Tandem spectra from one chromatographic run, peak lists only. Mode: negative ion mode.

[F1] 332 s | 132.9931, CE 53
68.996(100) 91.988(11) 91.993(14)
112.987(18)

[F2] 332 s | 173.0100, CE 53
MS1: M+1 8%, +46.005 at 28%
50.640(46) 51.737(40) 56.679(42)
64.115(43) 64.925(42) 91.990(100)
110.701(48) 124.053(52)

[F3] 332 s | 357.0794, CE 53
59.802(17) 67.595(20) 71.080(20)
79.000(19) 91.991(100) 95.367(19)
179.713(24) 211.731(26) 262.468(20)

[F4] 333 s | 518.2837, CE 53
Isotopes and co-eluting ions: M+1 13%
55.938(10) 79.958(19) 81.954(76)
91.992(72) 157.962(11) 168.994(11)
174.969(12) 207.908(13) 518.289(100)

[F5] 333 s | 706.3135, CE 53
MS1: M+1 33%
60.083(16) 64.080(14) 79.958(100)
80.966(18) 132.136(18) 163.802(21)
305.141(20) 514.285(77)

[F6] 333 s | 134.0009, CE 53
52.609(65) 76.856(55) 81.493(75)
91.990(100) 130.113(63)

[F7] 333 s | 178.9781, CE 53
58.162(70) 79.956(70) 91.990(100)
97.466(75)

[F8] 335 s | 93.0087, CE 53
65.015(51) 65.999(36) 74.071(25)
93.010(100)

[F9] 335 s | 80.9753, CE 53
57.486(91) 63.470(88) 65.487(91)
67.238(100)

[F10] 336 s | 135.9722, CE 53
53.908(21) 55.693(21) 86.718(25)
91.990(35) 135.973(100)

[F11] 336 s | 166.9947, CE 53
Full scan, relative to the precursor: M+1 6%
51.818(19) 68.996(100) 91.989(83)
159.711(22)

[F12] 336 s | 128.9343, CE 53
54.572(35) 55.296(33) 58.251(35)
65.240(40) 68.170(36) 78.715(34)
82.639(37) 84.944(99) 86.715(38)
91.992(100) 97.836(43) 120.525(44)

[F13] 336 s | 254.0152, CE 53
61.988(100) 91.990(46) 210.955(40)
220.064(41)

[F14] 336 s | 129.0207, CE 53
59.722(36) 66.116(38) 84.944(100)
91.989(74) 91.994(70) 96.451(42)

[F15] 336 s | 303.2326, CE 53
56.993(34) 91.991(100) 125.051(38)
125.910(44) 133.945(43) 182.176(40)
212.175(39) 269.809(46) 286.798(48)

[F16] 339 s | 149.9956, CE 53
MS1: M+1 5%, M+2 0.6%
52.131(19) 54.167(19) 56.711(19)
59.379(26) 83.604(23) 84.211(23)
92.452(22) 95.306(22) 102.645(21)
106.006(31) 149.996(100)

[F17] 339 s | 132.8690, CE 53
55.995(10) 65.964(9) 68.996(100)
132.869(45)

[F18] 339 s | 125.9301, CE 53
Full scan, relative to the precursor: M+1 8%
57.641(41) 57.918(45) 77.338(52)
82.394(47) 91.992(92) 125.930(100)

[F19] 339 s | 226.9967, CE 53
60.758(74) 61.145(89) 65.401(84)
67.815(75) 69.183(73) 70.299(74)
80.606(100) 83.042(84) 84.565(79)
91.823(90) 169.967(85)

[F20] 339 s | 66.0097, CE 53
50.619(2) 66.010(100)

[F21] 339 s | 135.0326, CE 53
52.065(32) 55.055(39) 65.015(43)
92.026(100) 135.033(68)

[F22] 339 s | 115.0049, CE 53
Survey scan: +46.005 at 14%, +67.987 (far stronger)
54.467(31) 57.675(40) 69.022(38)
86.718(45) 91.990(100)

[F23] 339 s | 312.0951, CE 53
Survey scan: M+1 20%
91.991(100) 187.777(51) 237.990(57)
246.779(53)

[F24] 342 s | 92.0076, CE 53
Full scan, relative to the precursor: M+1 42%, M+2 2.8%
53.662(88) 56.437(93) 59.619(91)
64.622(89) 75.262(92) 75.587(93)
82.553(100)

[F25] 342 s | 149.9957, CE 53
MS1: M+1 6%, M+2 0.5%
51.372(99) 75.686(96) 101.342(91)
140.715(100)

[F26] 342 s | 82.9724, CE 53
51.142(80) 55.709(72) 56.713(78)
68.925(80) 71.634(92) 80.111(100)

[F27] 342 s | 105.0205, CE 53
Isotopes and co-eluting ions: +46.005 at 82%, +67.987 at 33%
50.013(40) 51.194(43) 52.747(45)
56.817(50) 59.833(41) 68.907(47)
79.417(47) 80.159(53) 105.020(100)

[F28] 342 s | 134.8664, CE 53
65.014(27) 92.026(61) 134.867(100)

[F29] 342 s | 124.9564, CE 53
91.991(60) 96.952(18) 96.961(100)
111.995(17)

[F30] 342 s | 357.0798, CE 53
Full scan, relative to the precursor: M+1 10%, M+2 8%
51.833(70) 57.138(82) 76.036(91)
79.054(76) 87.240(81) 158.907(90)
186.608(100)

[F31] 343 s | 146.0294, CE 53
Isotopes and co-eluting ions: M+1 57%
58.576(43) 77.684(40) 80.980(42)
91.992(100) 92.863(44) 133.816(45)

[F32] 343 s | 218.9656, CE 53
54.017(43) 59.021(48) 68.996(75)
83.986(50) 91.991(100) 141.005(55)
201.136(61) 206.963(65)

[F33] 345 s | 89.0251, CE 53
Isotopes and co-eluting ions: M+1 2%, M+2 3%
52.792(3) 59.760(3) 71.014(3)
79.514(4) 80.740(3) 89.025(100)

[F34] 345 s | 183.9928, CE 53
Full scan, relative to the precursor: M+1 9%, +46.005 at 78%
54.065(4) 60.080(4) 68.996(100)
69.999(49) 78.061(4) 112.987(9)
113.990(17)

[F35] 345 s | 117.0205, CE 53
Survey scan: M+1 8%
73.030(100) 82.917(9) 98.098(7)
99.010(10) 117.021(23)

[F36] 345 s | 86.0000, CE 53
58.913(12) 68.353(12) 76.268(12)
86.000(100)

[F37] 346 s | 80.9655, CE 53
59.779(8) 62.355(6) 80.966(100)

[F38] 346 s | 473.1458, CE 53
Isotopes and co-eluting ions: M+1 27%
59.014(55) 87.114(56) 91.993(77)
106.044(58) 107.052(59) 220.082(64)
272.210(64) 282.132(67) 463.678(72)
473.147(100)

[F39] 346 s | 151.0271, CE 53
68.996(22) 91.991(100) 108.021(25)
116.906(26) 151.027(27)

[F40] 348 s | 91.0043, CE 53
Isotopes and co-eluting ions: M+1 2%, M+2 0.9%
68.121(100) 71.345(86) 74.282(85)
86.728(88)

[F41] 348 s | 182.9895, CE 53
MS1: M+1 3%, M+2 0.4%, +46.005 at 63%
68.996(100) 112.987(25)

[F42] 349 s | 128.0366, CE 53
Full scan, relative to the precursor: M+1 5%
70.085(17) 84.902(20) 91.989(29)
128.037(100)

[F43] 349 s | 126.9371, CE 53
56.085(17) 82.946(100) 91.987(20)
91.992(58)

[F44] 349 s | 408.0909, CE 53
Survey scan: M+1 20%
84.997(64) 91.989(100) 91.994(73)
126.883(79) 153.925(87) 176.179(74)

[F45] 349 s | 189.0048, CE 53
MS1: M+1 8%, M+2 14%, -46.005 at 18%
83.014(31) 91.991(100) 116.076(20)
167.814(22)

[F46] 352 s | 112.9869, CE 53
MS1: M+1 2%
68.996(100) 112.987(4)

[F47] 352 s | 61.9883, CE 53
61.988(100)

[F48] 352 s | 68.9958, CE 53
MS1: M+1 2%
69.010(100)

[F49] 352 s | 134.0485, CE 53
50.528(48) 51.462(52) 52.374(50)
53.239(46) 55.921(45) 92.787(58)
94.628(61) 107.037(62) 134.049(100)

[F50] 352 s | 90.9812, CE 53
53.855(100) 57.283(91)

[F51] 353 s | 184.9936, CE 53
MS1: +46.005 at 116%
53.344(28) 65.790(31) 68.996(100)
72.536(32) 78.793(30) 82.725(31)
91.990(55) 92.528(32) 110.219(41)
126.616(33) 128.584(34) 130.630(35)

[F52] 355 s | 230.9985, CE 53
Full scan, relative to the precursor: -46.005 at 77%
56.976(18) 68.996(100) 70.077(23)
91.991(99) 179.085(23) 203.822(23)
217.092(22)

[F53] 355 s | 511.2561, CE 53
79.958(100) 91.991(8) 106.981(12)
224.751(9) 274.328(9) 511.257(64)

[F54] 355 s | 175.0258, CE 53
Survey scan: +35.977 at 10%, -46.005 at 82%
67.037(63) 68.068(64) 74.000(59)
91.990(100)

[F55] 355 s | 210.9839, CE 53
91.989(100) 91.994(91) 151.891(92)
175.881(77)

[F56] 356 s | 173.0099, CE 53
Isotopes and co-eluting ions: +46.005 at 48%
52.658(83) 65.636(82) 67.601(94)
69.221(84) 70.781(81) 76.614(82)
114.072(91) 132.400(100)

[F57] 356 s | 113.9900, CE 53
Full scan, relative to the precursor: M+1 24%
68.996(41) 69.999(51) 91.989(100)
105.113(42)

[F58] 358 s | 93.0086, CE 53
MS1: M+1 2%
64.007(27) 65.015(75) 65.999(23)
93.010(100)

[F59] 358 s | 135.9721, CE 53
80.966(35) 91.990(98) 97.125(24)
135.972(100)

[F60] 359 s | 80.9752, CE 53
51.550(79) 54.891(79) 55.744(79)
58.886(90) 62.858(79) 65.371(83)
69.996(100)

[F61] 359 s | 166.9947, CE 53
58.782(31) 68.996(100) 70.738(28)
79.597(39) 82.416(36) 91.991(35)
101.692(35) 116.374(34) 147.787(36)

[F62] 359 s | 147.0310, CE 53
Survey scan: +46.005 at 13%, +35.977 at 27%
69.976(73) 70.964(67) 82.083(73)
84.985(81) 91.991(100)

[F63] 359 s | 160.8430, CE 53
51.329(67) 51.866(70) 52.660(73)
53.200(74) 53.268(79) 55.672(81)
68.347(72) 69.263(92) 86.732(100)

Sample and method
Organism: Mus musculus
Acquired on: Thermo Q Exactive Orbitrap
Time: 4 h after injection
Material: duodenum intestinal content
Treatment: intracerebroventricular leptin
Dose: 3 µg per mouse
Sample: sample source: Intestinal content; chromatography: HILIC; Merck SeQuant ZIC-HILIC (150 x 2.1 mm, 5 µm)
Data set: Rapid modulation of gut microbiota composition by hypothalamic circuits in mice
